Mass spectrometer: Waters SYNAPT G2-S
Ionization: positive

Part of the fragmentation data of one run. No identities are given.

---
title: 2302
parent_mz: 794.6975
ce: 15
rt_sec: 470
msms:
  - {mz: 84.081, intensity: 591}
  - {mz: 86.097, intensity: 549}
  - {mz: 110.072, intensity: 448}
  - {mz: 120.081, intensity: 508}
  - {mz: 129.101, intensity: 994}
  - {mz: 657.797, intensity: 485}
  - {mz: 693.394, intensity: 543}
  - {mz: 713.736, intensity: 411}
  - {mz: 721.999, intensity: 474}
  - {mz: 743.161, intensity: 417}
  - {mz: 756.283, intensity: 999}
  - {mz: 756.347, intensity: 369}
  - {mz: 757.749, intensity: 433}
  - {mz: 760.283, intensity: 366}
  - {mz: 765.592, intensity: 427}
  - {mz: 767.479, intensity: 712}
  - {mz: 769.417, intensity: 361}
  - {mz: 772.539, intensity: 396}
  - {mz: 775.122, intensity: 498}
  - {mz: 782.533, intensity: 362}
  - {mz: 783.465, intensity: 469}
  - {mz: 784.241, intensity: 353}
  - {mz: 784.714, intensity: 464}
  - {mz: 784.781, intensity: 375}
  - {mz: 786.590, intensity: 519}
  - {mz: 788.683, intensity: 701}
  - {mz: 790.264, intensity: 330}
  - {mz: 792.432, intensity: 425}

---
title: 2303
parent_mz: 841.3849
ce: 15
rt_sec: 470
msms:
  - {mz: 84.044, intensity: 315}
  - {mz: 84.081, intensity: 461}
  - {mz: 120.081, intensity: 714}
  - {mz: 129.102, intensity: 999}
  - {mz: 631.906, intensity: 338}
  - {mz: 705.665, intensity: 512}
  - {mz: 745.282, intensity: 342}
  - {mz: 769.821, intensity: 302}
  - {mz: 773.971, intensity: 383}
  - {mz: 775.086, intensity: 647}
  - {mz: 779.318, intensity: 393}
  - {mz: 785.465, intensity: 818}
  - {mz: 791.971, intensity: 384}
  - {mz: 792.554, intensity: 492}
  - {mz: 793.479, intensity: 346}
  - {mz: 793.848, intensity: 516}
  - {mz: 798.708, intensity: 469}
  - {mz: 803.421, intensity: 526}
  - {mz: 823.513, intensity: 340}
  - {mz: 823.919, intensity: 365}
  - {mz: 824.435, intensity: 847}
  - {mz: 825.714, intensity: 357}
  - {mz: 829.947, intensity: 528}
  - {mz: 830.546, intensity: 307}
  - {mz: 831.026, intensity: 305}
  - {mz: 838.365, intensity: 376}
  - {mz: 839.330, intensity: 310}
  - {mz: 839.767, intensity: 486}

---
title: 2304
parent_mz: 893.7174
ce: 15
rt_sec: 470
msms:
  - {mz: 84.081, intensity: 504}
  - {mz: 129.101, intensity: 600}
  - {mz: 717.927, intensity: 525}
  - {mz: 786.451, intensity: 686}
  - {mz: 798.794, intensity: 557}
  - {mz: 824.496, intensity: 437}
  - {mz: 831.499, intensity: 442}
  - {mz: 845.829, intensity: 420}
  - {mz: 850.819, intensity: 545}
  - {mz: 855.362, intensity: 501}
  - {mz: 859.633, intensity: 564}
  - {mz: 863.709, intensity: 999}
  - {mz: 866.026, intensity: 462}
  - {mz: 868.504, intensity: 472}
  - {mz: 871.763, intensity: 501}
  - {mz: 876.226, intensity: 427}
  - {mz: 880.767, intensity: 649}
  - {mz: 883.947, intensity: 736}
  - {mz: 888.448, intensity: 451}
  - {mz: 888.547, intensity: 424}
  - {mz: 889.987, intensity: 587}
  - {mz: 891.031, intensity: 480}
  - {mz: 891.206, intensity: 497}
  - {mz: 891.642, intensity: 631}
  - {mz: 891.729, intensity: 504}
  - {mz: 892.038, intensity: 742}
  - {mz: 892.086, intensity: 632}
  - {mz: 893.714, intensity: 897}

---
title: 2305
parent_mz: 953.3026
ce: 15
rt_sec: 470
msms:
  - {mz: 129.101, intensity: 572}
  - {mz: 717.928, intensity: 481}
  - {mz: 784.662, intensity: 861}
  - {mz: 811.432, intensity: 413}
  - {mz: 834.144, intensity: 495}
  - {mz: 838.168, intensity: 476}
  - {mz: 860.805, intensity: 457}
  - {mz: 869.887, intensity: 644}
  - {mz: 883.031, intensity: 439}
  - {mz: 884.071, intensity: 441}
  - {mz: 922.278, intensity: 508}
  - {mz: 923.166, intensity: 477}
  - {mz: 927.914, intensity: 592}
  - {mz: 933.060, intensity: 483}
  - {mz: 935.552, intensity: 435}
  - {mz: 941.036, intensity: 551}
  - {mz: 941.694, intensity: 417}
  - {mz: 950.061, intensity: 506}
  - {mz: 950.087, intensity: 599}
  - {mz: 950.971, intensity: 523}
  - {mz: 951.362, intensity: 999}
  - {mz: 951.571, intensity: 577}
  - {mz: 951.601, intensity: 436}
  - {mz: 953.295, intensity: 641}

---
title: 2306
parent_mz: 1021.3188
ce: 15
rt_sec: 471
msms:
  - {mz: 824.993, intensity: 352}
  - {mz: 870.573, intensity: 521}
  - {mz: 888.088, intensity: 328}
  - {mz: 941.858, intensity: 468}
  - {mz: 951.318, intensity: 516}
  - {mz: 959.789, intensity: 366}
  - {mz: 965.137, intensity: 366}
  - {mz: 967.025, intensity: 459}
  - {mz: 984.942, intensity: 402}
  - {mz: 985.410, intensity: 451}
  - {mz: 1000.891, intensity: 342}
  - {mz: 1006.667, intensity: 587}
  - {mz: 1008.707, intensity: 611}
  - {mz: 1008.886, intensity: 347}
  - {mz: 1009.865, intensity: 533}
  - {mz: 1017.346, intensity: 999}
  - {mz: 1017.475, intensity: 332}
  - {mz: 1017.550, intensity: 359}
  - {mz: 1018.167, intensity: 422}
  - {mz: 1018.423, intensity: 670}
  - {mz: 1018.474, intensity: 376}
  - {mz: 1018.524, intensity: 468}
  - {mz: 1019.104, intensity: 378}
  - {mz: 1019.606, intensity: 348}
  - {mz: 1019.808, intensity: 536}
  - {mz: 1021.310, intensity: 702}

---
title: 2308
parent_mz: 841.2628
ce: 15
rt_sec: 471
msms:
  - {mz: 86.096, intensity: 536}
  - {mz: 120.080, intensity: 690}
  - {mz: 129.102, intensity: 790}
  - {mz: 179.199, intensity: 490}
  - {mz: 632.643, intensity: 455}
  - {mz: 717.430, intensity: 519}
  - {mz: 720.823, intensity: 918}
  - {mz: 734.625, intensity: 994}
  - {mz: 750.800, intensity: 559}
  - {mz: 768.843, intensity: 965}
  - {mz: 779.330, intensity: 448}
  - {mz: 786.249, intensity: 579}
  - {mz: 787.872, intensity: 447}
  - {mz: 792.201, intensity: 457}
  - {mz: 810.861, intensity: 519}
  - {mz: 813.468, intensity: 432}
  - {mz: 815.002, intensity: 648}
  - {mz: 817.778, intensity: 457}
  - {mz: 820.673, intensity: 410}
  - {mz: 821.193, intensity: 452}
  - {mz: 827.078, intensity: 468}
  - {mz: 829.588, intensity: 533}
  - {mz: 830.650, intensity: 999}
  - {mz: 831.327, intensity: 495}
  - {mz: 835.169, intensity: 401}
  - {mz: 838.260, intensity: 640}
  - {mz: 839.196, intensity: 476}
  - {mz: 839.355, intensity: 396}

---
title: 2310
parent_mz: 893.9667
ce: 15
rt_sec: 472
msms:
  - {mz: 84.081, intensity: 451}
  - {mz: 86.096, intensity: 396}
  - {mz: 129.102, intensity: 620}
  - {mz: 717.432, intensity: 344}
  - {mz: 725.513, intensity: 513}
  - {mz: 735.437, intensity: 379}
  - {mz: 758.923, intensity: 353}
  - {mz: 767.632, intensity: 409}
  - {mz: 774.469, intensity: 405}
  - {mz: 777.174, intensity: 361}
  - {mz: 784.535, intensity: 344}
  - {mz: 844.338, intensity: 488}
  - {mz: 855.980, intensity: 328}
  - {mz: 863.808, intensity: 594}
  - {mz: 864.939, intensity: 999}
  - {mz: 869.406, intensity: 454}
  - {mz: 870.644, intensity: 369}
  - {mz: 871.791, intensity: 377}
  - {mz: 872.218, intensity: 341}
  - {mz: 882.041, intensity: 432}
  - {mz: 883.286, intensity: 576}
  - {mz: 883.455, intensity: 341}
  - {mz: 888.969, intensity: 435}
  - {mz: 890.335, intensity: 468}
  - {mz: 891.383, intensity: 358}
  - {mz: 891.779, intensity: 561}
  - {mz: 892.023, intensity: 441}
  - {mz: 893.971, intensity: 449}

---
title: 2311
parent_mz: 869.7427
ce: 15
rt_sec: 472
msms:
  - {mz: 129.101, intensity: 431}
  - {mz: 136.076, intensity: 441}
  - {mz: 656.284, intensity: 366}
  - {mz: 669.070, intensity: 283}
  - {mz: 736.115, intensity: 290}
  - {mz: 754.469, intensity: 435}
  - {mz: 762.805, intensity: 546}
  - {mz: 764.453, intensity: 649}
  - {mz: 784.286, intensity: 394}
  - {mz: 790.229, intensity: 507}
  - {mz: 815.822, intensity: 291}
  - {mz: 823.438, intensity: 554}
  - {mz: 825.006, intensity: 422}
  - {mz: 836.256, intensity: 468}
  - {mz: 837.068, intensity: 690}
  - {mz: 838.305, intensity: 306}
  - {mz: 842.914, intensity: 999}
  - {mz: 847.025, intensity: 318}
  - {mz: 852.171, intensity: 389}
  - {mz: 853.931, intensity: 490}
  - {mz: 854.941, intensity: 291}
  - {mz: 858.109, intensity: 333}
  - {mz: 858.860, intensity: 405}
  - {mz: 859.899, intensity: 293}
  - {mz: 862.883, intensity: 387}
  - {mz: 863.448, intensity: 470}
  - {mz: 864.822, intensity: 352}
  - {mz: 867.808, intensity: 539}

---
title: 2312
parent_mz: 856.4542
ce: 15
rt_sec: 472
msms:
  - {mz: 120.081, intensity: 592}
  - {mz: 129.102, intensity: 563}
  - {mz: 136.075, intensity: 536}
  - {mz: 659.927, intensity: 413}
  - {mz: 685.310, intensity: 503}
  - {mz: 712.990, intensity: 451}
  - {mz: 747.601, intensity: 424}
  - {mz: 761.624, intensity: 419}
  - {mz: 779.156, intensity: 366}
  - {mz: 779.943, intensity: 611}
  - {mz: 786.494, intensity: 483}
  - {mz: 804.785, intensity: 474}
  - {mz: 805.669, intensity: 358}
  - {mz: 806.800, intensity: 400}
  - {mz: 810.009, intensity: 385}
  - {mz: 810.362, intensity: 999}
  - {mz: 820.554, intensity: 474}
  - {mz: 826.972, intensity: 511}
  - {mz: 830.774, intensity: 760}
  - {mz: 833.622, intensity: 405}
  - {mz: 834.633, intensity: 631}
  - {mz: 836.188, intensity: 366}
  - {mz: 838.378, intensity: 398}
  - {mz: 838.798, intensity: 380}
  - {mz: 844.778, intensity: 648}
  - {mz: 845.058, intensity: 513}
  - {mz: 845.805, intensity: 559}
  - {mz: 854.949, intensity: 906}

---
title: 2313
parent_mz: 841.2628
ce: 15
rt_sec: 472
msms:
  - {mz: 84.080, intensity: 824}
  - {mz: 120.080, intensity: 522}
  - {mz: 129.102, intensity: 995}
  - {mz: 727.558, intensity: 408}
  - {mz: 777.144, intensity: 718}
  - {mz: 785.625, intensity: 440}
  - {mz: 792.457, intensity: 999}
  - {mz: 802.287, intensity: 564}
  - {mz: 811.008, intensity: 424}
  - {mz: 812.872, intensity: 454}
  - {mz: 813.109, intensity: 652}
  - {mz: 815.109, intensity: 526}
  - {mz: 816.427, intensity: 485}
  - {mz: 819.854, intensity: 787}
  - {mz: 824.944, intensity: 420}
  - {mz: 832.957, intensity: 496}
  - {mz: 833.363, intensity: 454}
  - {mz: 834.307, intensity: 397}
  - {mz: 835.936, intensity: 482}
  - {mz: 836.188, intensity: 465}
  - {mz: 836.434, intensity: 550}
  - {mz: 836.543, intensity: 590}
  - {mz: 837.962, intensity: 401}
  - {mz: 838.963, intensity: 522}
  - {mz: 839.147, intensity: 800}
  - {mz: 839.357, intensity: 663}
  - {mz: 839.383, intensity: 518}
  - {mz: 839.404, intensity: 515}

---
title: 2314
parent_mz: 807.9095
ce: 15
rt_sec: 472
msms:
  - {mz: 84.080, intensity: 583}
  - {mz: 120.080, intensity: 703}
  - {mz: 129.102, intensity: 999}
  - {mz: 136.076, intensity: 886}
  - {mz: 320.369, intensity: 437}
  - {mz: 658.268, intensity: 399}
  - {mz: 660.392, intensity: 418}
  - {mz: 661.333, intensity: 641}
  - {mz: 682.321, intensity: 403}
  - {mz: 703.373, intensity: 478}
  - {mz: 735.376, intensity: 416}
  - {mz: 747.970, intensity: 430}
  - {mz: 751.823, intensity: 381}
  - {mz: 763.329, intensity: 423}
  - {mz: 771.706, intensity: 430}
  - {mz: 772.283, intensity: 430}
  - {mz: 773.223, intensity: 486}
  - {mz: 773.726, intensity: 379}
  - {mz: 775.506, intensity: 517}
  - {mz: 776.401, intensity: 425}
  - {mz: 778.103, intensity: 408}
  - {mz: 785.803, intensity: 423}
  - {mz: 791.662, intensity: 383}
  - {mz: 791.878, intensity: 898}
  - {mz: 793.410, intensity: 532}
  - {mz: 794.763, intensity: 662}
  - {mz: 801.880, intensity: 665}
  - {mz: 806.075, intensity: 418}

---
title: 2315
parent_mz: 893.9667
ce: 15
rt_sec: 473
msms:
  - {mz: 84.080, intensity: 291}
  - {mz: 120.081, intensity: 226}
  - {mz: 129.101, intensity: 558}
  - {mz: 717.928, intensity: 231}
  - {mz: 768.511, intensity: 240}
  - {mz: 775.911, intensity: 319}
  - {mz: 778.789, intensity: 325}
  - {mz: 792.432, intensity: 401}
  - {mz: 800.215, intensity: 240}
  - {mz: 806.623, intensity: 455}
  - {mz: 814.367, intensity: 270}
  - {mz: 824.489, intensity: 230}
  - {mz: 825.056, intensity: 226}
  - {mz: 827.177, intensity: 323}
  - {mz: 831.287, intensity: 263}
  - {mz: 838.929, intensity: 413}
  - {mz: 852.534, intensity: 219}
  - {mz: 875.209, intensity: 232}
  - {mz: 881.831, intensity: 383}
  - {mz: 882.085, intensity: 473}
  - {mz: 883.118, intensity: 240}
  - {mz: 883.680, intensity: 356}
  - {mz: 889.774, intensity: 259}
  - {mz: 890.563, intensity: 354}
  - {mz: 890.678, intensity: 236}
  - {mz: 891.706, intensity: 369}
  - {mz: 892.114, intensity: 216}
  - {mz: 893.969, intensity: 999}

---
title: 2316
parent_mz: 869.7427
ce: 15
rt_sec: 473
msms:
  - {mz: 86.096, intensity: 502}
  - {mz: 120.080, intensity: 403}
  - {mz: 129.102, intensity: 605}
  - {mz: 136.075, intensity: 413}
  - {mz: 646.326, intensity: 426}
  - {mz: 681.723, intensity: 318}
  - {mz: 713.250, intensity: 478}
  - {mz: 732.932, intensity: 456}
  - {mz: 735.788, intensity: 390}
  - {mz: 740.999, intensity: 478}
  - {mz: 763.976, intensity: 354}
  - {mz: 764.440, intensity: 620}
  - {mz: 770.262, intensity: 318}
  - {mz: 774.204, intensity: 440}
  - {mz: 788.462, intensity: 450}
  - {mz: 800.488, intensity: 368}
  - {mz: 804.536, intensity: 593}
  - {mz: 808.165, intensity: 365}
  - {mz: 818.994, intensity: 393}
  - {mz: 830.581, intensity: 502}
  - {mz: 850.106, intensity: 574}
  - {mz: 850.692, intensity: 551}
  - {mz: 854.017, intensity: 327}
  - {mz: 854.069, intensity: 394}
  - {mz: 858.765, intensity: 380}
  - {mz: 861.536, intensity: 999}
  - {mz: 861.985, intensity: 377}
  - {mz: 865.400, intensity: 347}

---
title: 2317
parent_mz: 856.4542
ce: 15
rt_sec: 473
msms:
  - {mz: 70.065, intensity: 446}
  - {mz: 86.096, intensity: 485}
  - {mz: 120.081, intensity: 567}
  - {mz: 129.102, intensity: 604}
  - {mz: 136.075, intensity: 343}
  - {mz: 595.128, intensity: 338}
  - {mz: 711.730, intensity: 329}
  - {mz: 742.442, intensity: 717}
  - {mz: 767.674, intensity: 360}
  - {mz: 770.014, intensity: 683}
  - {mz: 778.967, intensity: 443}
  - {mz: 781.921, intensity: 382}
  - {mz: 793.120, intensity: 529}
  - {mz: 807.149, intensity: 585}
  - {mz: 822.929, intensity: 535}
  - {mz: 825.746, intensity: 345}
  - {mz: 834.424, intensity: 878}
  - {mz: 837.037, intensity: 429}
  - {mz: 837.128, intensity: 448}
  - {mz: 840.603, intensity: 388}
  - {mz: 842.183, intensity: 448}
  - {mz: 844.257, intensity: 999}
  - {mz: 844.486, intensity: 610}
  - {mz: 849.715, intensity: 335}
  - {mz: 850.435, intensity: 365}
  - {mz: 852.891, intensity: 648}
  - {mz: 854.866, intensity: 771}
  - {mz: 854.890, intensity: 605}

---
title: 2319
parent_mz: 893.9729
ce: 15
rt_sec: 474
msms:
  - {mz: 58.037, intensity: 461}
  - {mz: 64.984, intensity: 754}
  - {mz: 70.917, intensity: 999}
  - {mz: 129.102, intensity: 939}
  - {mz: 191.852, intensity: 509}
  - {mz: 242.724, intensity: 555}
  - {mz: 318.989, intensity: 699}
  - {mz: 730.162, intensity: 465}
  - {mz: 750.305, intensity: 444}
  - {mz: 753.895, intensity: 794}
  - {mz: 772.733, intensity: 438}
  - {mz: 781.263, intensity: 447}
  - {mz: 803.372, intensity: 947}
  - {mz: 834.857, intensity: 529}
  - {mz: 850.736, intensity: 545}
  - {mz: 852.658, intensity: 814}
  - {mz: 855.324, intensity: 777}
  - {mz: 866.809, intensity: 564}
  - {mz: 868.072, intensity: 852}
  - {mz: 877.817, intensity: 476}
  - {mz: 878.525, intensity: 480}
  - {mz: 878.607, intensity: 528}
  - {mz: 887.565, intensity: 452}
  - {mz: 890.578, intensity: 554}
  - {mz: 891.420, intensity: 591}
  - {mz: 891.565, intensity: 438}
  - {mz: 892.354, intensity: 451}
  - {mz: 893.963, intensity: 663}

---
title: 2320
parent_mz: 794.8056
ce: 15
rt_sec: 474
msms:
  - {mz: 84.044, intensity: 407}
  - {mz: 84.080, intensity: 815}
  - {mz: 86.096, intensity: 474}
  - {mz: 120.081, intensity: 999}
  - {mz: 129.102, intensity: 980}
  - {mz: 136.076, intensity: 647}
  - {mz: 631.911, intensity: 480}
  - {mz: 675.536, intensity: 807}
  - {mz: 677.386, intensity: 537}
  - {mz: 682.932, intensity: 486}
  - {mz: 692.805, intensity: 364}
  - {mz: 706.312, intensity: 539}
  - {mz: 707.730, intensity: 652}
  - {mz: 711.854, intensity: 730}
  - {mz: 713.161, intensity: 372}
  - {mz: 717.430, intensity: 480}
  - {mz: 749.204, intensity: 356}
  - {mz: 764.963, intensity: 398}
  - {mz: 772.153, intensity: 375}
  - {mz: 778.879, intensity: 854}
  - {mz: 780.938, intensity: 491}
  - {mz: 787.295, intensity: 515}
  - {mz: 787.752, intensity: 681}
  - {mz: 788.347, intensity: 360}
  - {mz: 788.913, intensity: 390}
  - {mz: 791.582, intensity: 574}
  - {mz: 792.486, intensity: 518}
  - {mz: 792.800, intensity: 459}

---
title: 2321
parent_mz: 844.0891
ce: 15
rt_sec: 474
msms:
  - {mz: 84.081, intensity: 461}
  - {mz: 86.096, intensity: 403}
  - {mz: 120.081, intensity: 452}
  - {mz: 129.101, intensity: 554}
  - {mz: 136.077, intensity: 378}
  - {mz: 240.187, intensity: 496}
  - {mz: 738.849, intensity: 419}
  - {mz: 748.366, intensity: 413}
  - {mz: 759.669, intensity: 474}
  - {mz: 762.276, intensity: 359}
  - {mz: 779.509, intensity: 378}
  - {mz: 780.053, intensity: 431}
  - {mz: 785.034, intensity: 999}
  - {mz: 801.479, intensity: 395}
  - {mz: 805.540, intensity: 580}
  - {mz: 810.574, intensity: 381}
  - {mz: 812.292, intensity: 785}
  - {mz: 819.796, intensity: 385}
  - {mz: 827.458, intensity: 357}
  - {mz: 831.272, intensity: 419}
  - {mz: 833.218, intensity: 682}
  - {mz: 836.736, intensity: 587}
  - {mz: 837.590, intensity: 730}
  - {mz: 838.159, intensity: 418}
  - {mz: 841.372, intensity: 419}
  - {mz: 842.311, intensity: 479}
  - {mz: 842.398, intensity: 511}
  - {mz: 842.492, intensity: 562}

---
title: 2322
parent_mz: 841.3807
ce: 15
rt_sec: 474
msms:
  - {mz: 84.082, intensity: 500}
  - {mz: 86.096, intensity: 746}
  - {mz: 120.081, intensity: 630}
  - {mz: 129.102, intensity: 879}
  - {mz: 136.075, intensity: 715}
  - {mz: 597.474, intensity: 490}
  - {mz: 645.750, intensity: 823}
  - {mz: 692.452, intensity: 582}
  - {mz: 694.930, intensity: 662}
  - {mz: 719.745, intensity: 556}
  - {mz: 732.415, intensity: 504}
  - {mz: 735.113, intensity: 567}
  - {mz: 750.601, intensity: 652}
  - {mz: 756.921, intensity: 603}
  - {mz: 772.600, intensity: 556}
  - {mz: 781.552, intensity: 751}
  - {mz: 787.178, intensity: 485}
  - {mz: 799.882, intensity: 521}
  - {mz: 804.348, intensity: 716}
  - {mz: 805.697, intensity: 556}
  - {mz: 808.686, intensity: 999}
  - {mz: 821.162, intensity: 771}
  - {mz: 822.417, intensity: 580}
  - {mz: 828.607, intensity: 489}
  - {mz: 830.975, intensity: 768}
  - {mz: 831.073, intensity: 573}
  - {mz: 831.090, intensity: 598}
  - {mz: 834.195, intensity: 630}

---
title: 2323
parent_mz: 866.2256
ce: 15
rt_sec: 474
msms:
  - {mz: 67.881, intensity: 472}
  - {mz: 84.081, intensity: 473}
  - {mz: 86.096, intensity: 510}
  - {mz: 136.074, intensity: 642}
  - {mz: 724.951, intensity: 385}
  - {mz: 766.065, intensity: 557}
  - {mz: 778.776, intensity: 726}
  - {mz: 790.276, intensity: 426}
  - {mz: 803.133, intensity: 423}
  - {mz: 807.910, intensity: 403}
  - {mz: 811.306, intensity: 433}
  - {mz: 826.702, intensity: 668}
  - {mz: 836.504, intensity: 754}
  - {mz: 837.783, intensity: 390}
  - {mz: 840.743, intensity: 515}
  - {mz: 843.304, intensity: 461}
  - {mz: 849.773, intensity: 480}
  - {mz: 849.824, intensity: 999}
  - {mz: 849.876, intensity: 494}
  - {mz: 852.182, intensity: 405}
  - {mz: 854.630, intensity: 474}
  - {mz: 855.173, intensity: 432}
  - {mz: 857.280, intensity: 888}
  - {mz: 857.608, intensity: 449}
  - {mz: 858.177, intensity: 408}
  - {mz: 861.594, intensity: 385}
  - {mz: 861.884, intensity: 819}
  - {mz: 862.698, intensity: 445}

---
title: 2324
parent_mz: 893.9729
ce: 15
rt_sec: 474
msms:
  - {mz: 84.081, intensity: 366}
  - {mz: 86.097, intensity: 394}
  - {mz: 129.102, intensity: 655}
  - {mz: 136.076, intensity: 569}
  - {mz: 717.932, intensity: 349}
  - {mz: 780.284, intensity: 783}
  - {mz: 787.886, intensity: 667}
  - {mz: 803.558, intensity: 999}
  - {mz: 822.901, intensity: 370}
  - {mz: 856.909, intensity: 665}
  - {mz: 862.338, intensity: 370}
  - {mz: 865.476, intensity: 394}
  - {mz: 871.193, intensity: 415}
  - {mz: 875.196, intensity: 401}
  - {mz: 877.304, intensity: 449}
  - {mz: 881.122, intensity: 512}
  - {mz: 884.401, intensity: 494}
  - {mz: 886.665, intensity: 509}
  - {mz: 887.309, intensity: 370}
  - {mz: 888.138, intensity: 599}
  - {mz: 889.237, intensity: 504}
  - {mz: 889.993, intensity: 488}
  - {mz: 890.104, intensity: 427}
  - {mz: 890.170, intensity: 582}
  - {mz: 890.534, intensity: 369}
  - {mz: 892.169, intensity: 435}
  - {mz: 892.249, intensity: 435}
  - {mz: 892.289, intensity: 391}

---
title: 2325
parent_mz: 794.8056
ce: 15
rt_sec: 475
msms:
  - {mz: 70.065, intensity: 305}
  - {mz: 84.080, intensity: 796}
  - {mz: 86.096, intensity: 389}
  - {mz: 110.072, intensity: 338}
  - {mz: 120.080, intensity: 547}
  - {mz: 129.101, intensity: 511}
  - {mz: 136.075, intensity: 634}
  - {mz: 157.098, intensity: 316}
  - {mz: 159.090, intensity: 406}
  - {mz: 600.932, intensity: 312}
  - {mz: 634.073, intensity: 322}
  - {mz: 657.682, intensity: 477}
  - {mz: 699.390, intensity: 347}
  - {mz: 708.224, intensity: 315}
  - {mz: 717.425, intensity: 457}
  - {mz: 729.398, intensity: 446}
  - {mz: 757.059, intensity: 356}
  - {mz: 763.997, intensity: 505}
  - {mz: 770.720, intensity: 326}
  - {mz: 772.919, intensity: 328}
  - {mz: 777.528, intensity: 314}
  - {mz: 778.712, intensity: 306}
  - {mz: 779.137, intensity: 619}
  - {mz: 781.572, intensity: 328}
  - {mz: 782.117, intensity: 357}
  - {mz: 783.356, intensity: 312}
  - {mz: 790.409, intensity: 999}
  - {mz: 794.809, intensity: 763}

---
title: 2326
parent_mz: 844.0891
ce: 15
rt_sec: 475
msms:
  - {mz: 84.044, intensity: 425}
  - {mz: 86.097, intensity: 456}
  - {mz: 129.104, intensity: 437}
  - {mz: 136.076, intensity: 621}
  - {mz: 614.035, intensity: 666}
  - {mz: 663.553, intensity: 458}
  - {mz: 727.110, intensity: 891}
  - {mz: 746.510, intensity: 409}
  - {mz: 763.047, intensity: 460}
  - {mz: 776.267, intensity: 523}
  - {mz: 783.451, intensity: 398}
  - {mz: 792.346, intensity: 463}
  - {mz: 793.761, intensity: 398}
  - {mz: 812.159, intensity: 471}
  - {mz: 817.587, intensity: 971}
  - {mz: 822.708, intensity: 565}
  - {mz: 826.427, intensity: 575}
  - {mz: 830.442, intensity: 424}
  - {mz: 831.383, intensity: 494}
  - {mz: 832.142, intensity: 398}
  - {mz: 832.709, intensity: 447}
  - {mz: 836.003, intensity: 510}
  - {mz: 836.629, intensity: 642}
  - {mz: 838.025, intensity: 950}
  - {mz: 839.234, intensity: 450}
  - {mz: 839.842, intensity: 999}
  - {mz: 842.581, intensity: 507}
  - {mz: 844.086, intensity: 601}

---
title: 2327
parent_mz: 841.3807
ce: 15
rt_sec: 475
msms:
  - {mz: 84.081, intensity: 756}
  - {mz: 86.097, intensity: 793}
  - {mz: 120.081, intensity: 999}
  - {mz: 129.102, intensity: 879}
  - {mz: 667.794, intensity: 992}
  - {mz: 717.428, intensity: 507}
  - {mz: 717.948, intensity: 517}
  - {mz: 720.901, intensity: 551}
  - {mz: 724.941, intensity: 633}
  - {mz: 731.735, intensity: 484}
  - {mz: 744.898, intensity: 586}
  - {mz: 753.024, intensity: 539}
  - {mz: 761.085, intensity: 991}
  - {mz: 770.393, intensity: 576}
  - {mz: 792.038, intensity: 534}
  - {mz: 794.572, intensity: 592}
  - {mz: 806.354, intensity: 567}
  - {mz: 810.617, intensity: 568}
  - {mz: 811.610, intensity: 529}
  - {mz: 820.942, intensity: 481}
  - {mz: 828.217, intensity: 721}
  - {mz: 828.813, intensity: 595}
  - {mz: 829.469, intensity: 607}
  - {mz: 832.387, intensity: 928}
  - {mz: 834.420, intensity: 493}
  - {mz: 837.994, intensity: 656}
  - {mz: 839.313, intensity: 801}
  - {mz: 841.379, intensity: 696}

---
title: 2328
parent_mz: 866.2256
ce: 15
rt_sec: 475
msms:
  - {mz: 70.065, intensity: 668}
  - {mz: 84.081, intensity: 563}
  - {mz: 86.097, intensity: 520}
  - {mz: 110.070, intensity: 377}
  - {mz: 120.082, intensity: 559}
  - {mz: 136.076, intensity: 536}
  - {mz: 692.717, intensity: 392}
  - {mz: 762.057, intensity: 448}
  - {mz: 766.913, intensity: 741}
  - {mz: 771.406, intensity: 613}
  - {mz: 786.328, intensity: 711}
  - {mz: 803.192, intensity: 494}
  - {mz: 812.348, intensity: 527}
  - {mz: 813.001, intensity: 432}
  - {mz: 815.525, intensity: 555}
  - {mz: 818.394, intensity: 539}
  - {mz: 820.711, intensity: 395}
  - {mz: 835.902, intensity: 423}
  - {mz: 842.501, intensity: 599}
  - {mz: 845.395, intensity: 786}
  - {mz: 853.286, intensity: 412}
  - {mz: 854.162, intensity: 475}
  - {mz: 855.333, intensity: 389}
  - {mz: 857.448, intensity: 999}
  - {mz: 859.036, intensity: 505}
  - {mz: 862.479, intensity: 591}
  - {mz: 863.063, intensity: 407}
  - {mz: 864.109, intensity: 505}

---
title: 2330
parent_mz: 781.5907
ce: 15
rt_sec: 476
msms:
  - {mz: 55.906, intensity: 460}
  - {mz: 56.052, intensity: 722}
  - {mz: 62.018, intensity: 397}
  - {mz: 86.096, intensity: 419}
  - {mz: 90.009, intensity: 433}
  - {mz: 92.115, intensity: 481}
  - {mz: 110.100, intensity: 715}
  - {mz: 120.080, intensity: 400}
  - {mz: 126.893, intensity: 555}
  - {mz: 129.102, intensity: 432}
  - {mz: 133.023, intensity: 656}
  - {mz: 140.933, intensity: 419}
  - {mz: 155.106, intensity: 464}
  - {mz: 241.133, intensity: 450}
  - {mz: 271.337, intensity: 559}
  - {mz: 640.569, intensity: 419}
  - {mz: 685.067, intensity: 999}
  - {mz: 696.772, intensity: 416}
  - {mz: 730.225, intensity: 532}
  - {mz: 731.880, intensity: 519}
  - {mz: 742.114, intensity: 410}
  - {mz: 750.835, intensity: 406}
  - {mz: 767.668, intensity: 808}
  - {mz: 768.957, intensity: 550}
  - {mz: 771.339, intensity: 505}
  - {mz: 772.982, intensity: 400}
  - {mz: 775.195, intensity: 444}
  - {mz: 778.119, intensity: 715}

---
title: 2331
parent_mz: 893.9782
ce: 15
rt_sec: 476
msms:
  - {mz: 84.080, intensity: 437}
  - {mz: 120.080, intensity: 586}
  - {mz: 129.102, intensity: 760}
  - {mz: 717.933, intensity: 348}
  - {mz: 746.764, intensity: 388}
  - {mz: 771.488, intensity: 425}
  - {mz: 776.359, intensity: 345}
  - {mz: 798.732, intensity: 372}
  - {mz: 824.988, intensity: 449}
  - {mz: 828.148, intensity: 836}
  - {mz: 845.483, intensity: 386}
  - {mz: 857.791, intensity: 999}
  - {mz: 860.842, intensity: 408}
  - {mz: 861.252, intensity: 326}
  - {mz: 862.376, intensity: 408}
  - {mz: 862.665, intensity: 508}
  - {mz: 867.670, intensity: 373}
  - {mz: 871.082, intensity: 347}
  - {mz: 871.129, intensity: 347}
  - {mz: 876.486, intensity: 391}
  - {mz: 876.554, intensity: 463}
  - {mz: 881.920, intensity: 421}
  - {mz: 883.147, intensity: 492}
  - {mz: 883.310, intensity: 612}
  - {mz: 889.498, intensity: 346}
  - {mz: 890.586, intensity: 321}
  - {mz: 892.377, intensity: 392}
  - {mz: 892.460, intensity: 472}

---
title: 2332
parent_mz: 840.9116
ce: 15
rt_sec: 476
msms:
  - {mz: 84.080, intensity: 392}
  - {mz: 86.096, intensity: 440}
  - {mz: 120.081, intensity: 745}
  - {mz: 129.101, intensity: 617}
  - {mz: 136.075, intensity: 694}
  - {mz: 720.160, intensity: 999}
  - {mz: 726.736, intensity: 414}
  - {mz: 755.725, intensity: 789}
  - {mz: 774.495, intensity: 600}
  - {mz: 786.188, intensity: 431}
  - {mz: 794.273, intensity: 607}
  - {mz: 801.305, intensity: 406}
  - {mz: 802.781, intensity: 409}
  - {mz: 815.429, intensity: 432}
  - {mz: 818.435, intensity: 540}
  - {mz: 819.157, intensity: 470}
  - {mz: 822.122, intensity: 485}
  - {mz: 825.260, intensity: 387}
  - {mz: 828.470, intensity: 546}
  - {mz: 830.274, intensity: 579}
  - {mz: 830.609, intensity: 573}
  - {mz: 832.549, intensity: 409}
  - {mz: 835.986, intensity: 413}
  - {mz: 836.604, intensity: 408}
  - {mz: 837.603, intensity: 518}
  - {mz: 838.417, intensity: 430}
  - {mz: 838.867, intensity: 404}
  - {mz: 839.143, intensity: 440}

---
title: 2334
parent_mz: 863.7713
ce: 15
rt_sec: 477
msms:
  - {mz: 86.096, intensity: 584}
  - {mz: 120.080, intensity: 999}
  - {mz: 129.102, intensity: 819}
  - {mz: 136.075, intensity: 677}
  - {mz: 745.099, intensity: 558}
  - {mz: 773.107, intensity: 542}
  - {mz: 784.106, intensity: 825}
  - {mz: 784.465, intensity: 526}
  - {mz: 787.042, intensity: 535}
  - {mz: 792.371, intensity: 538}
  - {mz: 797.408, intensity: 608}
  - {mz: 799.128, intensity: 565}
  - {mz: 812.548, intensity: 857}
  - {mz: 816.137, intensity: 629}
  - {mz: 822.374, intensity: 857}
  - {mz: 824.611, intensity: 756}
  - {mz: 826.022, intensity: 681}
  - {mz: 835.232, intensity: 524}
  - {mz: 837.455, intensity: 506}
  - {mz: 845.909, intensity: 811}
  - {mz: 849.913, intensity: 715}
  - {mz: 850.305, intensity: 939}
  - {mz: 851.461, intensity: 745}
  - {mz: 853.644, intensity: 504}
  - {mz: 854.008, intensity: 547}
  - {mz: 855.476, intensity: 786}
  - {mz: 860.984, intensity: 795}
  - {mz: 861.400, intensity: 624}

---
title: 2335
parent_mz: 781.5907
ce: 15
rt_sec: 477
msms:
  - {mz: 70.065, intensity: 462}
  - {mz: 84.081, intensity: 606}
  - {mz: 86.097, intensity: 825}
  - {mz: 110.069, intensity: 387}
  - {mz: 120.081, intensity: 999}
  - {mz: 129.102, intensity: 471}
  - {mz: 136.077, intensity: 570}
  - {mz: 647.983, intensity: 555}
  - {mz: 654.439, intensity: 696}
  - {mz: 681.221, intensity: 816}
  - {mz: 688.805, intensity: 387}
  - {mz: 699.336, intensity: 424}
  - {mz: 700.039, intensity: 378}
  - {mz: 703.567, intensity: 546}
  - {mz: 721.478, intensity: 617}
  - {mz: 728.099, intensity: 597}
  - {mz: 730.899, intensity: 367}
  - {mz: 734.386, intensity: 367}
  - {mz: 755.496, intensity: 471}
  - {mz: 756.217, intensity: 382}
  - {mz: 760.659, intensity: 502}
  - {mz: 761.832, intensity: 705}
  - {mz: 761.968, intensity: 636}
  - {mz: 762.849, intensity: 363}
  - {mz: 765.310, intensity: 544}
  - {mz: 766.416, intensity: 457}
  - {mz: 772.386, intensity: 887}
  - {mz: 777.698, intensity: 528}

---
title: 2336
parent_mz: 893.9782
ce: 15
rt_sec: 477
msms:
  - {mz: 84.081, intensity: 485}
  - {mz: 86.096, intensity: 431}
  - {mz: 120.080, intensity: 337}
  - {mz: 129.102, intensity: 445}
  - {mz: 136.076, intensity: 439}
  - {mz: 749.658, intensity: 393}
  - {mz: 791.881, intensity: 312}
  - {mz: 793.620, intensity: 420}
  - {mz: 795.238, intensity: 626}
  - {mz: 803.565, intensity: 362}
  - {mz: 815.866, intensity: 999}
  - {mz: 824.990, intensity: 342}
  - {mz: 834.967, intensity: 323}
  - {mz: 844.465, intensity: 315}
  - {mz: 861.732, intensity: 599}
  - {mz: 862.854, intensity: 461}
  - {mz: 863.208, intensity: 308}
  - {mz: 866.251, intensity: 396}
  - {mz: 866.946, intensity: 369}
  - {mz: 868.524, intensity: 449}
  - {mz: 870.786, intensity: 565}
  - {mz: 870.921, intensity: 452}
  - {mz: 880.482, intensity: 343}
  - {mz: 891.096, intensity: 376}
  - {mz: 891.543, intensity: 312}
  - {mz: 891.841, intensity: 310}
  - {mz: 892.117, intensity: 695}
  - {mz: 892.144, intensity: 654}
